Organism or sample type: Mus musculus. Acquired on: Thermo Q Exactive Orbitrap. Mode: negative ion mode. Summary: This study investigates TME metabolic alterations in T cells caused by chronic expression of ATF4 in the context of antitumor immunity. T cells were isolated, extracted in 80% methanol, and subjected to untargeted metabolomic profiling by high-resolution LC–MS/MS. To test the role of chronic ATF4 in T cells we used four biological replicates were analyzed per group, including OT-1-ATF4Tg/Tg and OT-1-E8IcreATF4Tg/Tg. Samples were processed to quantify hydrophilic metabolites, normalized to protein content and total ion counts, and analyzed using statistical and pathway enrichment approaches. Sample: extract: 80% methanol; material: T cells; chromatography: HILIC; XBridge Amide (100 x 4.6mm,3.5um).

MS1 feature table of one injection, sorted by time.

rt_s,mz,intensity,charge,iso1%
847,88.9361,2.1e5,-,-
847,129.9308,1.6e5,-,-
847,240.4848,1.3e5,-,-
847,90.0304,2.5e4,-,-
847,115.0764,2.2e4,-,-
847,195.0773,2.2e4,-,-
849,281.4800,2.8e5,2,21
849,402.0111,2.1e5,-,-
849,89.0149,9.8e4,-,-
849,503.9591,9.2e4,-,-
849,130.0700,7.1e4,-,-
849,563.9688,3.5e4,-,-
849,158.0458,3.4e4,-,-
849,149.0244,3.1e4,-,-
849,170.0571,2.5e4,-,-
849,525.9404,2.4e4,-,-
849,201.0879,2.3e4,-,-
851,116.0672,7.6e4,-,-
851,146.1017,4.6e4,-,-
851,519.9326,3.4e4,-,-
851,140.9978,2.7e4,-,-
851,88.0123,2.5e4,-,-
851,137.9964,2.2e4,-,-
852,154.9283,3.4e4,-,-
852,189.0669,2.2e4,-,-
854,89.1134,1.8e5,-,-
854,130.1281,1.1e5,-,-
854,129.9327,1.0e5,-,-
854,119.0392,4.7e4,-,-
854,116.2038,4.4e4,-,-
854,116.1058,4.1e4,-,-
854,141.0629,3.9e4,-,-
854,116.0573,2.5e4,-,-
854,119.0705,2.4e4,-,-
854,297.2434,2.1e4,-,-
856,130.2428,1.7e5,-,-
856,119.0304,5.2e4,-,-
856,60.0198,3.1e4,-,-
858,205.0725,3.4e4,-,-
858,282.4793,2.8e4,-,-
858,123.9021,2.1e4,-,-
859,127.0013,1.4e5,-,-
859,134.8947,1.2e5,-,-
859,89.0340,1.0e5,-,-
859,165.0192,8.7e4,-,-
859,130.1036,7.0e4,-,-
859,181.0911,2.4e4,-,-
859,138.0562,2.2e4,-,-
861,129.0193,1.3e5,-,-
861,126.9051,8.5e4,-,-
861,260.1120,4.1e4,-,-
861,149.0470,4.0e4,-,-
861,184.0615,2.5e4,-,-
863,116.0673,9.4e4,-,-
863,141.0305,3.6e4,-,-
863,152.0646,3.5e4,-,-
863,200.1290,2.3e4,-,-
864,89.0471,1.7e5,-,-
864,89.0208,1.3e5,-,-
864,117.0688,4.6e4,-,-
864,175.0724,2.3e4,-,-
866,130.0832,2.5e5,-,-
866,271.4724,1.4e5,2,29
866,130.0480,1.1e5,-,-
866,146.0458,4.8e4,-,-
866,92.9280,3.5e4,-,-
866,187.0514,2.7e4,-,-
868,301.4831,2.9e5,2,26
868,442.0171,2.5e5,1,11
868,127.0013,1.3e5,-,-
868,89.0342,1.0e5,-,-
868,543.9647,7.6e4,-,-
868,284.2673,3.5e4,-,-
868,89.0435,3.0e4,-,-
868,581.9220,2.4e4,-,-
870,130.0511,3.3e5,-,-
870,130.0823,3.0e5,-,-
870,112.9856,1.7e5,-,-
870,131.0842,1.4e5,-,-
870,260.4879,5.2e4,-,-
870,559.9406,4.7e4,-,-
870,128.0305,3.5e4,-,-
870,199.0974,2.3e4,-,-
870,176.9839,2.2e4,-,-
870,135.0662,2.2e4,-,-
871,119.0309,5.0e4,-,-
871,603.9743,4.4e4,-,-
871,208.0727,2.5e4,-,-
871,87.0454,2.4e4,-,-
871,151.0235,2.2e4,-,-
873,145.0618,5.2e4,-,-
873,158.9117,2.1e4,-,-
876,89.0017,1.7e5,-,-
876,136.8917,4.3e4,-,-
876,228.0642,2.8e4,-,-
878,129.0193,1.4e5,-,-
878,99.0199,6.2e4,-,-
878,156.9977,5.1e4,-,-
878,115.0594,4.0e4,-,-
878,131.0662,3.0e4,-,-
